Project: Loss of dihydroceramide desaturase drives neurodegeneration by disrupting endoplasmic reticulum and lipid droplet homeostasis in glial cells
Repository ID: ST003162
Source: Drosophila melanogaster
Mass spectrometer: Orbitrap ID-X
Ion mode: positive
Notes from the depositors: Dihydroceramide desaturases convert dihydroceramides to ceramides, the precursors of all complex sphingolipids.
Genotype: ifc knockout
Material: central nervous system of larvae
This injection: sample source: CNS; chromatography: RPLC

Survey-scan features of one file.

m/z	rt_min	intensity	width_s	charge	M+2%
1247.834	16.62	4.6e4	6	-	-
840.525	16.63	1.7e5	9	-	-
882.041	16.63	1.0e5	6	2	-
918.542	16.63	7.7e4	9	1	-
383.321	16.63	7.6e4	5	2	-
996.479	16.63	7.2e4	9	-	-
952.522	16.63	6.8e4	11	-	-
925.503	16.63	6.0e4	8	-	-
1204.843	16.63	5.9e4	5	2	-
980.593	16.63	5.0e4	44	-	-
785.576	16.63	1.4e5	6	-	-
1162.355	16.63	1.4e5	6	2	-
861.527	16.63	1.2e5	9	1	-
889.523	16.63	6.6e4	7	2	-
576.466	16.63	6.5e4	9	-	-
1159.346	16.63	6.4e4	4	-	-
828.560	16.63	4.7e4	4	-	-
399.770	16.63	4.6e4	7	2	-
652.624	16.63	4.4e4	9	-	-
946.505	16.63	4.4e4	6	-	-
930.518	16.63	4.2e4	7	-	-
1272.319	16.63	4.1e4	5	2	-
433.358	16.63	4.1e4	3	-	-
1269.311	16.63	3.9e4	4	-	-
1016.651	16.63	3.8e4	6	-	-
890.620	16.64	1.2e5	8	-	-
878.531	16.64	6.5e4	5	1	-
1205.846	16.64	6.1e4	6	-	-
659.492	16.64	5.4e4	4	2	-
771.575	16.65	2.4e5	6	-	-
881.540	16.65	1.4e5	5	-	-
766.638	16.65	1.2e5	7	1	-
1151.865	16.65	1.1e5	6	1	-
955.276	16.65	4.8e4	6	-	-
612.374	16.65	4.6e4	24	-	-
845.541	16.65	1.4e5	8	-	-
606.509	16.65	5.3e4	4	-	-
678.563	16.65	4.3e4	12	-	-
816.561	16.65	4.2e4	5	-	-
518.493	16.65	4.2e4	5	-	-
810.558	16.65	4.2e4	18	-	-
965.296	16.66	1.5e5	6	1	70
1002.494	16.66	1.2e5	11	-	-
699.512	16.66	5.4e4	7	-	-
666.586	16.66	4.0e4	13	-	-
708.577	16.68	2.8e5	6	1	14
954.277	16.68	7.1e4	6	-	-
736.608	16.68	1.2e5	4	1	-
506.470	16.71	5.0e4	17	-	-
677.559	16.72	6.5e4	14	-	-
576.499	16.73	7.2e4	4	-	-
691.599	16.73	5.0e4	11	-	-
581.406	16.73	4.0e4	14	-	-
796.076	16.73	8.0e4	5	2	-
694.496	16.73	5.9e4	5	-	-
708.511	16.73	5.7e4	9	1	-
785.085	16.73	4.9e4	6	-	-
652.449	16.73	3.9e4	4	1	-
1010.484	16.75	4.2e4	9	-	-
966.522	16.75	4.1e4	8	-	-
786.635	16.75	1.7e5	8	-	-
843.674	16.75	4.1e4	6	-	-
537.379	16.75	4.0e4	4	-	-
809.084	16.76	1.8e5	6	1	-
787.638	16.76	1.7e5	3	-	-
871.556	16.76	8.7e4	8	-	-
824.556	16.77	2.6e5	6	1	24
834.523	16.77	1.7e5	7	1	25
797.591	16.77	1.3e5	5	2	-
748.585	16.77	7.6e4	11	-	-
828.508	16.77	6.3e4	8	-	-
891.680	16.77	5.9e4	5	-	-
955.530	16.77	5.8e4	8	1	-
919.048	16.77	4.6e4	2	-	-
1190.889	16.77	4.2e4	6	-	-
906.555	16.77	4.2e4	4	-	-
963.567	16.77	4.1e4	9	-	-
876.570	16.77	2.4e5	8	-	-
835.617	16.77	2.0e5	6	1	17
1028.510	16.77	8.6e4	9	-	-
805.574	16.77	8.4e4	5	2	-
795.574	16.77	8.3e4	5	-	-
988.505	16.77	6.1e4	5	1	-
587.367	16.77	4.1e4	5	-	-
1231.360	16.77	4.1e4	3	-	-
887.721	16.78	2.1e5	6	1	20
605.550	16.78	1.1e5	5	1	-
1007.531	16.78	8.8e4	7	-	-
938.540	16.78	7.0e4	9	1	-
749.589	16.78	6.9e4	5	-	-
873.705	16.78	3.0e5	6	1	20
870.553	16.78	1.4e5	9	-	-
962.564	16.78	7.4e4	4	-	-
887.543	16.78	7.4e4	8	1	-
916.636	16.78	7.2e4	8	1	-
1000.512	16.78	6.5e4	6	-	-
944.558	16.78	6.4e4	7	1	-
842.671	16.78	6.4e4	4	-	-
877.664	16.78	6.2e4	6	1	-
531.351	16.78	5.6e4	6	-	-
